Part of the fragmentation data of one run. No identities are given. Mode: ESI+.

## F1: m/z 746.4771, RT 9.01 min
<MZ>698.467 698.968 743.515 744.474 744.549 746.478</MZ>
<h>4 4 3 2 2 100</h>

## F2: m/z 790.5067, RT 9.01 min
<MZ>337.107 461.345 477.358 702.959 724.958 787.561 788.527 790.505</MZ>
<h>7 2 2 2 2 2 2 100</h>

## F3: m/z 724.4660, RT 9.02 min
<MZ>271.161 284.817 287.148 593.333 599.424 621.325 622.328 721.486 722.479 724.465</MZ>
<h>2 2 2 2 2 7 3 3 2 100</h>

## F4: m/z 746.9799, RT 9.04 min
<MZ>133.088 308.817 337.103 515.271 680.429 698.987 743.458 743.958 744.466 746.978</MZ>
<h>2 1 3 1 1 2 2 2 1 100</h>

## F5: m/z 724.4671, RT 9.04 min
<MZ>337.104 593.330 621.327 623.329 699.469 721.482 724.466</MZ>
<h>1 3 3 1 2 2 100</h>

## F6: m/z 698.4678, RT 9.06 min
<MZ>87.046 337.106 349.182 380.748 389.245 496.336 525.860 554.366 695.479 696.404 696.461 698.467</MZ>
<h>1 1 1 1 1 1 1 1 1 1 1 100</h>

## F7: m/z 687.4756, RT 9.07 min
<MZ>97.064 99.083 115.076 117.092 185.117 233.176 253.139 311.184 329.190 369.225 370.231 387.235 389.246 445.272 447.293 503.322 505.333 506.340 561.361 619.406 661.447 661.958 677.447 684.385 684.451 684.954 685.458 685.956</MZ>
<h>4 3 44 7 5 4 5 8 9 5 4 13 4 11 8 8 7 4 3 7 7 6 4 6 100 75 38 16</h>

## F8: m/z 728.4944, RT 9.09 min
<MZ>337.103 447.295 702.450 724.461 724.966 725.150 725.401 725.469 725.691 725.825 725.965 726.165 726.482 726.824 726.967 728.495</MZ>
<h>1 1 1 1 22 1 1 18 1 5 7 3 4 1 1 100</h>

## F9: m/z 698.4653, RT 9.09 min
<MZ>337.110 438.297 463.233 467.302 496.330 612.417 695.417 695.495 695.619 696.955 698.466</MZ>
<h>2 1 2 2 1 2 2 2 1 2 100</h>

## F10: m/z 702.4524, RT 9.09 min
<MZ>80.056 117.092 175.135 177.118 184.890 239.017 261.107 337.101 365.139 698.435 698.967 699.471 699.974 700.479 702.451</MZ>
<h>1 4 3 1 1 1 1 2 4 2 37 60 34 16 100</h>

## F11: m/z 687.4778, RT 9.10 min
<MZ>115.077 445.284 661.449 661.943 662.455 684.452 684.951 685.456 685.952</MZ>
<h>3 2 7 5 2 100 85 44 11</h>

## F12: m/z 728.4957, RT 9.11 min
<MZ>724.968 725.472 725.825 725.975 726.164 726.482 728.495</MZ>
<h>5 3 2 1 2 1 100</h>

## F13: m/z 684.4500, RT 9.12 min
<MZ>115.077 117.092 295.008 365.139 445.271 503.311 632.428 632.932 661.451 661.945 662.457 680.442 680.939 681.443 681.946 682.357 682.450 684.451</MZ>
<h>2 1 2 1 1 1 1 1 6 2 1 1 16 15 5 1 1 100</h>

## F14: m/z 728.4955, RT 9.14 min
<MZ>724.962 725.488 725.830 726.169 728.496</MZ>
<h>1 1 1 1 100</h>

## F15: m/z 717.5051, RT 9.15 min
<MZ>115.076 117.093 157.103 157.123 175.133 186.125 233.176 255.157 313.200 331.210 371.240 389.251 390.255 447.293 448.298 487.327 503.316 505.336 506.335 561.364 563.377 564.380 603.403 621.419 622.422 679.458 680.453 715.536</MZ>
<h>19 100 41 21 74 36 43 17 33 44 20 96 20 88 29 17 15 72 17 16 70 16 15 48 28 57 20 16</h>

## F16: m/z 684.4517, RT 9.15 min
<MZ>367.138 632.925 661.448 661.951 662.450 680.940 681.362 681.442 681.942 682.433 684.451</MZ>
<h>1 1 5 6 1 18 1 13 5 2 100</h>

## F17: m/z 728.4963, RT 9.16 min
<MZ>337.104 725.491 725.829 726.162 728.496</MZ>
<h>2 1 1 1 100</h>

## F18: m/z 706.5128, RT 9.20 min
<MZ>87.045 99.082 101.097 108.087 115.077 117.092 137.107 157.123 159.139 166.128 175.132 176.135 231.160 233.175 291.218 309.231 337.104 365.136 366.137 367.271 577.263 651.340 652.341 662.454 702.953 703.453 703.524 704.523</MZ>
<h>39 27 8 54 55 100 13 37 12 7 45 7 8 22 12 9 9 31 9 9 7 19 14 6 8 9 10 6</h>

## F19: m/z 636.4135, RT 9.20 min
<MZ>325.198 337.107 633.431 634.147 634.454 636.413</MZ>
<h>6 5 4 4 6 100</h>

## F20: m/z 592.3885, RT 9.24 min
<MZ>589.406 590.395 592.387</MZ>
<h>9 4 100</h>

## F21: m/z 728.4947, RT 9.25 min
<MZ>337.105 338.107 725.396 725.494 725.832 726.164 726.493 726.834 726.981 728.494</MZ>
<h>2 1 1 5 5 5 3 1 1 100</h>

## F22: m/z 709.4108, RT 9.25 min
<MZ>99.082 101.096 108.087 115.075 117.091 137.108 157.123 175.134 251.187 313.204 365.135 366.146 579.279 632.431 632.927 651.335 653.347 654.356 661.446 690.467 706.149 706.467 706.817 706.966 707.150 707.398 707.468 709.412</MZ>
<h>4 3 4 5 9 4 8 5 4 3 16 4 4 4 3 6 12 6 4 4 13 86 6 51 7 29 40 100</h>

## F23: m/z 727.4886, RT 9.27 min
<MZ>185.118 337.104 338.107 447.302 724.394 724.512 724.810 725.138 725.493 725.716 725.826 727.488</MZ>
<h>1 2 1 1 1 1 1 1 19 1 16 100</h>

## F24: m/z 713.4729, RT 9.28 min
<MZ>115.077 117.092 173.116 175.134 215.140 311.184 329.193 337.103 371.230 387.235 389.256 445.281 447.294 503.321 504.319 505.327 561.350 563.388 621.427 661.458 677.446 679.466 690.471 690.967 709.959 710.417 710.457 713.470</MZ>
<h>6 1 1 1 1 1 1 1 1 2 2 3 2 2 1 1 1 1 1 1 1 2 3 2 1 1 2 100</h>

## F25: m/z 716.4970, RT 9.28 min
<MZ>115.076 117.090 387.233 445.276 447.296 690.474 690.971 713.473 713.973 714.475 714.978</MZ>
<h>5 3 3 4 2 6 4 100 76 41 17</h>

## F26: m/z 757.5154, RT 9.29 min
<MZ>337.109 365.137 753.932 753.982 754.482 755.479 755.548 757.516</MZ>
<h>1 1 1 2 1 1 1 100</h>

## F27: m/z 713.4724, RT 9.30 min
<MZ>81.033 99.081 108.087 115.077 117.095 175.136 311.185 313.205 337.101 365.137 387.233 389.255 445.274 447.290 505.328 564.373 621.418 690.468 690.973 691.474 709.970 710.462 711.481 711.534 713.471</MZ>
<h>1 1 1 2 1 1 1 1 1 1 1 1 1 1 1 1 1 5 3 2 1 1 1 1 100</h>

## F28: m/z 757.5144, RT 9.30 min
<MZ>754.483 757.516</MZ>
<h>1 100</h>

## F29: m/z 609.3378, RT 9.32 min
<MZ>283.263 607.324 607.451 609.337</MZ>
<h>4 28 4 100</h>

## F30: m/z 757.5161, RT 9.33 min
<MZ>756.509 757.006 757.516</MZ>
<h>1 2 100</h>

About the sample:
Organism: Homo sapiens
Mass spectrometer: maXis
Study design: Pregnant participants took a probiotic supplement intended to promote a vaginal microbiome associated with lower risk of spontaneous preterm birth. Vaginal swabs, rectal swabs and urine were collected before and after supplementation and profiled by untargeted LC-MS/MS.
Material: rectal swab
Method: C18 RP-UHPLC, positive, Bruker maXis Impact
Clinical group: pregnant
Treatment: before probiotic supplement
Dataset: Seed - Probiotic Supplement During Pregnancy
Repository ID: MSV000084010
